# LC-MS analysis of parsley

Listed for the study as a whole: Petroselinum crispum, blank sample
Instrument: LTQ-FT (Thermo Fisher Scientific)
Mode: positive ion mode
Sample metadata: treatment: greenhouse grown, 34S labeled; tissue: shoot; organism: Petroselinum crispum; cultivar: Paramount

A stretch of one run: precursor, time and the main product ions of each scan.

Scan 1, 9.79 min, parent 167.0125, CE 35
125.9513	100

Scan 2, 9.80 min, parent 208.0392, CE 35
109.0415	2
123.1302	3
131.1579	24
132.9474	5
135.0430	2
138.1001	3
152.0393	4
161.0787	3
161.9907	8
163.8925	14
164.9575	2
166.8800	100
176.0377	2
180.0704	4
184.8125	7
190.0996	11
195.9428	6
198.8403	3

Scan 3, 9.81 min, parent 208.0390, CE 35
92.9114	4
131.0535	31
132.0216	7
133.0161	4
137.9250	7
152.0791	14
161.8972	11
164.0592	23
165.1924	3
167.0118	100
177.1755	5
180.0329	4
184.8342	17
186.9692	27
188.9918	9
190.0285	7
195.8198	23
199.1918	3

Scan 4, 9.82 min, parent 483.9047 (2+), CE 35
329.9795	4
353.8694	54
354.9632	25
368.8698	55
369.9506	100
371.0188	39
371.9241	12
372.8845	4
386.7665	20
387.7857	31
388.8654	15
409.9878	3
410.9147	4
437.1855	4
437.9312	3
455.7252	7
456.8908	5
501.7157	6

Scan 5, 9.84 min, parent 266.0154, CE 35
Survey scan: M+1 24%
180.1978	4
222.1716	10
224.2790	4
224.9530	100
242.7741	19

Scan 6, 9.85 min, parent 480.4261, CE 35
214.8854	71
258.0101	85
328.7444	26
348.9225	55
350.1245	46
351.0202	45
367.1194	43
384.8169	48
406.8770	97
422.8981	29
434.0958	100
435.0724	32
450.3517	42
452.4507	67
458.5088	67
459.2893	76
459.9164	52
468.7722	35

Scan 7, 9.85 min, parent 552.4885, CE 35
398.8817	4
437.0513	3
438.5115	8
439.1368	10
442.9938	4
505.7556	4
507.0243	100
509.0494	3
523.0648	2
524.0329	3
524.8482	31
528.8644	5
530.0998	4
538.9915	2
541.8823	4
542.9128	3

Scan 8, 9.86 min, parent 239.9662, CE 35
198.8769	100
216.7348	9

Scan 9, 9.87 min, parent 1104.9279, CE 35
541.7189	43
704.4099	100
800.7003	80
890.4639	30
919.6893	93
990.0620	61

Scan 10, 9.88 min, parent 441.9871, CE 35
215.0329	10
328.8734	100
345.2886	2
346.2649	6
383.0120	13
395.9073	17

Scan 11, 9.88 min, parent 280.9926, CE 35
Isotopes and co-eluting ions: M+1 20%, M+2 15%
92.9346	3
180.1523	35
198.8933	2
205.1946	4
222.9033	9
235.2174	22
236.0890	37
237.9789	15
240.8126	100
253.9217	13
255.1266	2
262.0746	5
263.1980	11
264.0104	8
264.9252	7
266.0911	10
270.0046	2
274.1134	2

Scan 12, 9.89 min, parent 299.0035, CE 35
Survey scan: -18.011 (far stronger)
172.9883	3
182.9797	55
184.1095	17
185.0034	100
200.8644	11
201.8933	3
202.8268	12
239.0793	80
240.1207	9
253.1295	19
255.0155	7
271.0732	7
280.8881	3

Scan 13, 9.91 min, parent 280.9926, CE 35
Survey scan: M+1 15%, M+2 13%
163.1798	4
169.9272	4
180.1766	25
198.9672	5
213.2726	4
214.8144	4
223.0759	6
225.8094	4
226.8784	4
236.0729	11
237.1295	33
239.1448	4
240.8277	12
241.9931	100
254.7883	9
259.8395	7
265.1283	13
268.0598	4

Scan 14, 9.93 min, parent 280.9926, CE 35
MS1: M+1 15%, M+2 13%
170.9644	3
180.1550	15
198.8370	3
213.0617	3
223.0872	2
236.2478	11
237.1512	20
238.9502	8
241.9532	100
247.1309	7
255.2495	4
256.9466	3
265.1071	11

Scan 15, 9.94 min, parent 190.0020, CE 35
91.8768	10
95.0953	9
99.9885	9
101.9524	9
103.0008	12
121.9982	10
129.0808	31
130.8255	52
131.9982	11
138.0064	15
142.9446	33
144.0486	36
149.0107	31
157.0489	24
160.9941	35
167.0637	15
168.9818	100
171.9372	9

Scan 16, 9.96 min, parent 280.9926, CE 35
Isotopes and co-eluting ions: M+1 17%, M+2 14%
170.9508	2
180.1003	23
181.1393	4
198.9914	8
213.1406	4
223.0708	2
236.1518	11
237.0721	25
239.1947	3
240.9458	3
242.0527	100
247.2076	2
255.2279	6
259.8495	12
265.2191	9

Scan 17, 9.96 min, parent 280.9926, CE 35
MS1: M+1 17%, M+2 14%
84.8687	2
121.0954	2
135.1069	2
163.1643	2
180.2280	24
223.0083	8
235.2379	10
236.0259	29
238.1125	8
238.9528	4
240.8145	100
253.0437	2
253.9834	7
258.7350	6
264.1627	7
265.1826	6
265.9269	2
277.2173	3

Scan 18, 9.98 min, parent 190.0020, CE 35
91.8726	8
100.9208	29
103.1049	12
129.0742	14
130.0264	55
133.0160	47
138.0433	6
143.0038	16
146.1688	21
147.0314	26
148.9597	28
156.9381	40
157.9029	17
161.0377	15
168.0832	7
169.1142	100
174.1943	28
186.9974	7

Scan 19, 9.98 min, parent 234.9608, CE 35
71.9787	2
145.9232	8
163.0741	15
177.1749	4
178.9810	7
188.9600	21
190.7887	8
193.1058	4
198.2360	3
214.0577	2
217.1135	100
218.0950	3

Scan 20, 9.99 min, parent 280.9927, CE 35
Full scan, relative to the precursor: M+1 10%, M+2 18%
94.9807	3
168.9425	3
180.2130	30
181.1647	3
198.9696	4
223.1494	4
235.9349	14
237.0478	32
238.2060	3
239.0900	7
240.9255	7
242.0472	100
247.2592	6
254.0354	6
255.0877	12
259.7701	20
261.7438	4
265.2237	18

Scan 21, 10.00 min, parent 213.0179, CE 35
97.8544	12
98.8692	38
115.0735	8
127.0476	17
148.8500	33
153.1090	8
165.0026	11
166.9879	100
168.9897	59
169.8832	91
171.9811	17
174.0758	8
183.1148	40
184.8964	30
185.9656	18
189.1286	9
191.7998	16
195.0046	59

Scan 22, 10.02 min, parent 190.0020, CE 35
102.0053	9
129.8243	100
131.8799	11
132.9121	52
133.8565	17
143.1416	20
145.0750	27
146.1402	18
147.0786	12
147.8649	14
148.9925	58
157.0260	7
159.8998	24
160.9149	41
167.1364	12
168.8870	19
172.1643	22
187.0416	11

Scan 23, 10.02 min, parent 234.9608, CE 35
72.0651	3
146.0746	9
160.0950	2
163.0312	21
179.1358	7
188.9664	12
190.7839	5
216.1663	3
217.1319	100

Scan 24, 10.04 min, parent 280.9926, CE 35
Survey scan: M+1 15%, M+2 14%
92.9817	5
168.9010	6
171.8945	6
173.0361	18
182.9410	7
219.2683	9
220.0803	5
234.9752	27
236.8024	21
239.0050	29
239.9308	100
253.1143	37
254.7421	7
256.1001	10
263.1277	23
265.1517	77
271.2192	20
273.1782	8

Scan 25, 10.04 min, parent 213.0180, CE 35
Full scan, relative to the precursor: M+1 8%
128.1430	11
142.9551	13
143.9655	12
149.1340	11
155.1297	23
166.8665	98
167.9498	13
168.9596	90
169.9399	54
170.9725	11
171.9961	33
182.9780	48
185.0854	73
185.9415	14
192.1320	39
194.1929	11
194.9241	100
199.1377	11

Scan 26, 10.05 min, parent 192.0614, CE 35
84.0294	9
84.8777	9
112.1152	9
119.0014	18
130.0988	4
132.9668	27
136.0478	5
145.8822	9
148.0349	16
148.9829	6
149.9686	37
150.9808	89
163.0211	29
165.8436	4
170.8024	100
172.9762	7
179.8024	50
181.9258	6

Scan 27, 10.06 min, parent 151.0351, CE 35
109.8817	100
127.8736	5

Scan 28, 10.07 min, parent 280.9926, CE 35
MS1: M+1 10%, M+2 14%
128.0769	6
195.8891	6
201.1669	6
207.0826	6
211.1261	10
234.8741	34
236.9806	21
240.0155	100
244.8600	8
250.7434	9
251.8577	7
252.9163	27
255.1690	7
257.1269	17
260.2831	13
263.1865	28
265.0306	46
278.2160	6

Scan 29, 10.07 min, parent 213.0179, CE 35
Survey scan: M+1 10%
84.9555	7
99.0042	7
114.9329	9
149.0490	6
151.1016	6
154.9513	7
167.0685	100
168.9589	76
169.8909	59
172.0026	26
176.1454	10
183.0658	43
185.0491	32
185.9322	7
188.7724	5
194.0562	8
195.0874	79
200.9044	30

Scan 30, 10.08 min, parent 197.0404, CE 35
84.9104	95
93.0204	4
104.9524	71
119.0943	24
131.0196	5
134.9304	5
139.0853	15
141.1715	4
143.0969	4
152.9985	100
155.0171	14
155.9345	51
161.0842	4
167.1568	19
169.0804	54
175.9528	28
179.1532	44
186.1633	10

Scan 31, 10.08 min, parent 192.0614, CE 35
113.8819	21
119.0510	27
143.8374	21
146.0381	45
148.0052	41
150.0674	29
150.9451	100
163.0273	62
163.7989	30
167.8354	60
173.9730	75
179.8744	96

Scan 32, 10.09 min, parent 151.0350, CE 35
109.8673	100
127.9117	4

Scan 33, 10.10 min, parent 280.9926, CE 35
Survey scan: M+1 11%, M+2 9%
137.1272	20
151.1835	6
180.0229	6
195.1566	10
199.1581	7
208.0180	8
210.9191	5
225.1411	9
235.1146	47
239.0862	39
239.9307	100
250.9860	9
252.9829	62
258.2704	6
262.8903	68
265.0980	71
265.9003	11
271.0814	33

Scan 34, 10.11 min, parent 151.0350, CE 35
109.8946	100
127.8765	4

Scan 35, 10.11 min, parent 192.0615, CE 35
100.0672	9
109.8850	12
118.8655	15
132.0860	14
145.9884	20
148.0269	27
148.9376	19
149.8877	37
150.8651	100
156.1863	46
157.0191	16
161.8641	11
163.0851	20
163.9765	7
168.0161	10
170.8928	38
174.1443	17
177.1908	18

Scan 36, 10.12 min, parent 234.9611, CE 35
146.1763	8
160.0677	4
163.1031	24
177.1090	2
179.0625	10
188.9765	13
190.7783	14
206.8702	4
217.0765	100
218.1059	3

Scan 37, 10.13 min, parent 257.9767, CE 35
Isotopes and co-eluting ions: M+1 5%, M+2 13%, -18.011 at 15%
199.0058	100
211.9257	12
216.7652	31
234.9509	2

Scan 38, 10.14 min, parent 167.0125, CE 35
125.9831	100

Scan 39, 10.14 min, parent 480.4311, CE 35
214.9616	37
300.3275	15
344.6707	18
350.9873	65
352.7741	34
367.1974	30
407.0621	34
421.1363	34
421.9339	14
434.0263	20
434.8864	16
446.8009	25
451.6584	21
452.8099	44
459.1940	100
460.0961	15
471.7180	48
476.6594	14

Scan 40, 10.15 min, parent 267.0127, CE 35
158.8597	2
180.1197	2
182.9369	4
220.9138	32
222.1015	3
222.9127	5
224.9262	9
226.0085	100
237.2676	3
239.1249	5
243.8127	21
246.9570	5
248.0627	2
249.1171	8
252.2164	4

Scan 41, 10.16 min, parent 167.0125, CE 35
72.0020	16
84.9132	18
94.9124	14
120.9325	35
122.9414	69
137.9523	7
139.0204	91
143.8373	99
146.1489	100
146.9312	7
149.0389	31

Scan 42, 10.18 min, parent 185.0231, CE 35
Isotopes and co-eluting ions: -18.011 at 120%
140.9981	44
143.8593	100
167.0240	2

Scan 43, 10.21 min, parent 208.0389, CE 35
137.9733	3
145.1081	5
149.0053	3
151.0568	6
151.8350	3
161.9477	28
166.8687	100
172.0909	2
179.9527	8
185.0117	10
187.9421	2
190.0695	7

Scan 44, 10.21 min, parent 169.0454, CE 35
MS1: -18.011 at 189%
127.8789	100
145.9320	5

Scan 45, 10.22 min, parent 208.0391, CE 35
132.9733	5
134.0835	4
145.8179	4
151.1507	9
152.0137	8
161.9087	20
164.0530	3
166.9724	100
177.9721	4
179.9483	5
184.7796	12
187.1068	22
189.7926	11
190.9208	4
193.9103	2

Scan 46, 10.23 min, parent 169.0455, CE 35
127.9113	100
145.8937	6

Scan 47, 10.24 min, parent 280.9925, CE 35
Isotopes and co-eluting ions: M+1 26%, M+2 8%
94.9146	3
132.9828	3
177.1496	2
237.0377	5
241.9728	100
247.1824	4
259.7482	12
265.3204	10
267.0775	3

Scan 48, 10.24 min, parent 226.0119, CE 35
185.0586	100
202.8025	23
205.2195	3

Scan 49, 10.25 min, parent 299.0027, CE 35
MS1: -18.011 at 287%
184.9245	3
239.0855	65
240.1389	11
253.1378	8
257.8975	100
275.0586	3
280.8070	5
283.1916	3

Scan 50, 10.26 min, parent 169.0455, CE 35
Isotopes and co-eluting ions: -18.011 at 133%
127.9435	100
145.8204	5

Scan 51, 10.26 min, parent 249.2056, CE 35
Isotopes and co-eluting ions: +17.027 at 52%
114.9746	28
116.9268	11
134.9395	2
173.0434	100
174.8971	8
186.7855	2
189.0300	5
193.1741	3
203.0593	8
207.7579	5
221.1384	3
231.1362	18

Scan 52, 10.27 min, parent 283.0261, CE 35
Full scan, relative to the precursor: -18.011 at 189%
88.9307	3
94.9884	4
107.1054	2
108.9248	3
133.0098	6
135.1165	3
176.9155	5
236.9871	7
241.9926	100
265.2594	19
267.0295	4
274.0785	2

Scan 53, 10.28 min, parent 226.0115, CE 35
120.1020	2
183.9234	4
184.9978	100
202.8647	18
205.1702	5
207.1222	2
208.1082	3
209.1319	2
213.9433	3

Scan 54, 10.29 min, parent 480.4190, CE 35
259.9401	14
335.0626	19
365.9897	15
391.1335	11
407.1625	29
419.3798	17
420.7953	80
425.1702	54
433.8932	100
435.0704	16
437.1291	14
437.9061	22
438.9673	16
445.3488	18
452.9468	24
461.0563	19
462.4107	38
463.2806	29

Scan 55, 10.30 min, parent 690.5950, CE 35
575.3111	32
624.3434	27
641.4636	100
643.4262	28
644.9587	14
647.1288	40
661.4804	22

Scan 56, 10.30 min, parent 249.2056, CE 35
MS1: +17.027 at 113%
100.9728	7
114.9039	28
116.9887	11
173.0191	100
174.8748	7
191.0911	2
193.1498	4
202.9565	8
204.9632	2
207.2414	3
208.1496	4
221.0387	3
230.9184	22

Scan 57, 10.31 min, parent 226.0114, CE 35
179.9796	6
183.9966	4
184.8973	100
198.0739	2
202.9003	17
205.0831	9
208.1354	4
209.0548	3
210.0709	3

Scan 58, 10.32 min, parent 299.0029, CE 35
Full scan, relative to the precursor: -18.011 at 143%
239.0975	69
240.0986	8
253.0192	8
254.9601	4
257.8942	100
263.0355	2
270.1292	2
271.0444	2
275.0309	2
281.0700	28
283.3217	3
285.0519	2

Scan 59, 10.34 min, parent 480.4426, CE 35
317.9616	20
330.1339	15
396.3801	18
418.8289	22
421.3569	32
434.0876	26
435.0487	100
438.3824	20
450.2675	23
459.6775	36
462.1468	16
463.2007	75
466.8233	36

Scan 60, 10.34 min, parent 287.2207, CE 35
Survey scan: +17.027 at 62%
124.9165	12
186.8899	20
203.0204	50
212.9921	13
222.8949	11
225.0325	32
229.0055	12
231.0508	16
240.9579	46
241.9143	12
243.0003	24
244.8754	11
246.0279	98
256.9038	10
258.2580	19
259.0457	10
263.7029	15
269.2764	100

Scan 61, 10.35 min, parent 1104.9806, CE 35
905.4933	100

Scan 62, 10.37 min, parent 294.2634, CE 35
101.1218	2
234.9540	3
249.0041	100
253.0634	11
275.8658	7

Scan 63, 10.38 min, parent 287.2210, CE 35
161.0853	10
174.9121	21
198.8209	11
201.1783	14
203.0281	56
217.0969	17
223.0019	23
224.9309	40
241.0696	31
242.9485	17
245.7678	100
257.0297	28
258.0161	11
258.8923	24
263.7386	24
266.8436	14
269.3177	48
272.2653	13

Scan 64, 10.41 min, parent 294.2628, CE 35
235.0037	3
248.2228	7
248.9623	100
252.8845	7
275.9691	7

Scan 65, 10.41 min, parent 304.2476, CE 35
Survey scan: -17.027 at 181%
124.0352	4
149.1531	8
245.0535	32
257.9580	21
258.8825	10
259.9478	5
260.8170	6
261.8347	8
262.9658	84
264.0316	6
274.1864	7
280.7701	25
282.0022	4
282.7720	11
286.3255	100
287.1404	50
292.0974	5
292.7855	4

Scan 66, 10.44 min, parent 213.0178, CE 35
87.9079	14
95.0205	13
111.1107	5
125.0440	6
126.9073	7
149.0919	5
153.9933	15
166.9304	91
169.0380	8
171.9995	28
177.1226	13
180.9874	7
185.1361	10
192.0015	9
194.2506	9
195.1204	100
196.2523	7
201.0689	8

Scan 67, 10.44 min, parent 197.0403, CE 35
82.0984	2
92.9203	2
95.0988	2
105.0027	100
119.0752	35
122.9695	3
135.0987	13
137.0963	3
140.1277	3
151.0914	15
152.8647	15
161.0514	6
169.0387	14
173.8645	4
179.0932	33
179.8017	3
184.9727	6

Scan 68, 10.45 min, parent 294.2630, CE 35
235.0177	3
248.9753	100
253.0863	5
270.8983	2
275.9772	6

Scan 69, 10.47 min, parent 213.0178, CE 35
81.0616	6
87.9267	9
95.1299	3
121.1092	6
136.9046	3
139.0394	3
149.1970	3
153.0828	5
153.9930	4
155.1410	6
157.0674	4
166.9688	56
169.0968	5
171.7858	30
177.1405	18
185.0444	3
195.1038	100
200.8455	6

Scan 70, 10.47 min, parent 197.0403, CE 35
104.9905	100
108.9031	3
118.9928	29
135.0441	11
139.1422	3
140.0312	4
140.9758	5
150.9426	9
153.1327	9
154.9274	3
155.9365	20
160.9640	5
169.0485	7
179.0565	32
185.0311	5

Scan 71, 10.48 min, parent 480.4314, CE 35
256.2416	47
282.1111	35
300.2839	15
317.9382	81
334.1599	26
335.2849	100
381.3019	39
392.7808	33
393.7953	30
415.9870	36
421.1290	100
437.2136	41
444.2115	15
451.1261	54
457.5038	21
458.1152	26
463.1720	87
471.1655	66

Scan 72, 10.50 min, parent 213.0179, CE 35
69.0102	8
87.9038	10
95.0847	4
122.8972	3
135.0357	4
143.1382	4
152.9981	6
155.0438	9
157.1924	3
171.0333	6
171.8990	17
177.1926	15
184.9058	11
190.0756	4
192.0479	12
194.9198	100
195.8857	5
201.0240	5

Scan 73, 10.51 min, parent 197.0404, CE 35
94.8799	6
104.9103	100
108.9754	3
119.0557	31
126.8788	3
135.1089	5
137.1074	3
139.1255	4
141.0614	5
150.9588	14
152.9604	11
154.9584	5
155.8968	9
169.0869	10
176.0254	4
178.1436	3
179.0448	32
185.1181	3

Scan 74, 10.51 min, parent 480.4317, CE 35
315.3218	25
318.0057	29
350.2561	56
366.8735	100
375.9011	38
408.2963	37
415.7514	32
417.0611	50
417.9202	48
420.7321	49
421.3761	48
434.2118	28
437.0893	33
443.7572	28
452.7499	22
461.9340	25
462.7226	82
464.4955	22
